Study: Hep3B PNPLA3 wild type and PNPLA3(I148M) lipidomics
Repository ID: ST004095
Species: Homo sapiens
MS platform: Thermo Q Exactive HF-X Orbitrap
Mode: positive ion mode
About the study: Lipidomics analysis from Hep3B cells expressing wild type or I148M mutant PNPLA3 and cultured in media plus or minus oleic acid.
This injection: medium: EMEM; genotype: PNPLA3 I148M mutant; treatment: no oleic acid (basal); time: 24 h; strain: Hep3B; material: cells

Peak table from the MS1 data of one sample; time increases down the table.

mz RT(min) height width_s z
790.0248 11.11 1.5e6 7 -
1646.1312 11.12 2.1e6 3 -
1596.1145 11.12 1.9e6 10 -
759.6142 11.12 1.9e6 10 -
549.4872 11.14 5.6e6 7 -
1422.0522 11.14 4.4e6 9 1
550.4920 11.14 3.5e6 7 -
782.4338 11.14 1.5e6 10 -
830.5679 11.15 3.2e6 12 1
1590.1476 11.17 6.6e6 11 -
863.5621 11.17 5.1e6 9 1
1619.1065 11.17 2.9e6 6 -
732.9207 11.17 2.3e6 10 -
792.5889 11.17 1.4e6 10 -
202.1473 11.17 1.0e6 8 -
1448.0674 11.18 3.4e6 10 -
1568.0865 11.18 2.7e6 4 1
1616.1624 11.18 2.0e6 10 1
732.6973 11.20 2.0e6 11 -
1450.0767 11.20 1.4e6 10 -
651.5351 11.21 5.3e6 8 1
808.4957 11.21 3.0e6 10 -
1603.0788 11.21 2.1e6 17 -
1595.1085 11.21 1.5e6 10 -
202.1427 11.21 1.1e6 9 -
575.5028 11.23 6.7e6 10 1
842.5692 11.23 5.7e6 6 1
1576.0549 11.23 5.4e6 6 1
858.5268 11.23 1.8e6 4 -
1456.0371 11.24 5.2e6 6 1
1449.0715 11.24 3.1e6 15 -
734.6643 11.25 2.4e6 4 -
524.5038 11.25 1.9e6 4 -
748.5480 11.25 1.3e6 5 -
1604.0803 11.27 2.2e6 7 -
506.4935 11.27 1.9e6 8 -
1602.0754 11.28 2.0e6 7 -
722.5602 11.30 3.7e6 10 -
214.4553 11.30 3.3e6 19 -
788.5172 11.30 2.6e6 4 -
1528.0559 11.30 2.4e6 11 1
1574.1154 11.30 2.4e6 18 1
1627.0786 11.31 6.1e6 5 1
551.5030 11.31 4.5e6 7 1
758.4651 11.33 3.1e6 17 -
1649.0874 11.33 2.3e6 6 1
758.4420 11.33 2.0e6 8 -
909.5460 11.34 4.4e6 8 1
1619.1080 11.34 3.3e6 8 1
1774.1195 11.34 3.3e6 5 1
341.3050 11.34 2.0e6 6 -
758.6732 11.36 3.7e6 18 -
1671.1394 11.39 2.1e6 9 1
302.7932 11.39 1.3e6 20 -
752.5001 11.40 4.5e6 12 -
1545.1577 11.40 1.6e6 10 -
1550.1162 11.41 6.0e6 10 1
778.5376 11.41 2.7e6 14 1
800.5433 11.41 1.6e6 12 -
850.5591 11.43 2.6e6 10 1
1483.0582 11.43 2.3e6 11 -
1576.1270 11.43 1.2e6 12 -
759.1876 11.43 1.0e6 9 -
736.5854 11.43 8.8e5 8 -
930.6059 11.44 6.2e6 6 1
653.5499 11.44 4.3e6 6 1
913.5804 11.44 2.0e6 4 -
765.7286 11.46 2.2e6 19 -
753.4898 11.46 2.1e6 19 -
726.7933 11.46 1.2e6 11 -
1520.0907 11.46 9.7e5 9 1
339.2892 11.46 9.4e5 6 -
1544.1549 11.47 5.4e6 11 -
1568.1591 11.47 3.3e6 19 1
723.5101 11.49 3.7e6 14 1
796.5248 11.49 2.3e6 18 1
1508.0803 11.49 2.0e6 11 1
1448.0647 11.49 1.9e6 11 1
1546.0999 11.49 1.3e6 10 -
777.5444 11.49 9.2e5 4 -
784.6511 11.50 4.2e6 6 -
822.5407 11.50 1.7e6 8 -
282.2790 11.50 1.0e6 11 -
1474.0856 11.52 5.1e6 8 1
764.7165 11.52 3.5e6 7 -
738.5052 11.52 2.8e6 7 1
790.5770 11.52 2.4e6 13 -
1432.0384 11.52 2.0e6 4 1
792.0634 11.52 1.3e6 8 -
863.5621 11.52 8.5e5 6 -
603.5343 11.53 6.4e6 13 1
1501.1030 11.53 5.8e6 11 1
784.5166 11.53 2.7e6 5 -
1458.0523 11.53 2.5e6 6 1
880.5900 11.53 1.8e6 9 -
785.5046 11.53 1.6e6 10 -
738.3835 11.53 1.3e6 24 -
779.1904 11.53 1.3e6 9 -
683.6088 11.53 1.0e6 12 -
644.4938 11.53 1.0e6 14 -
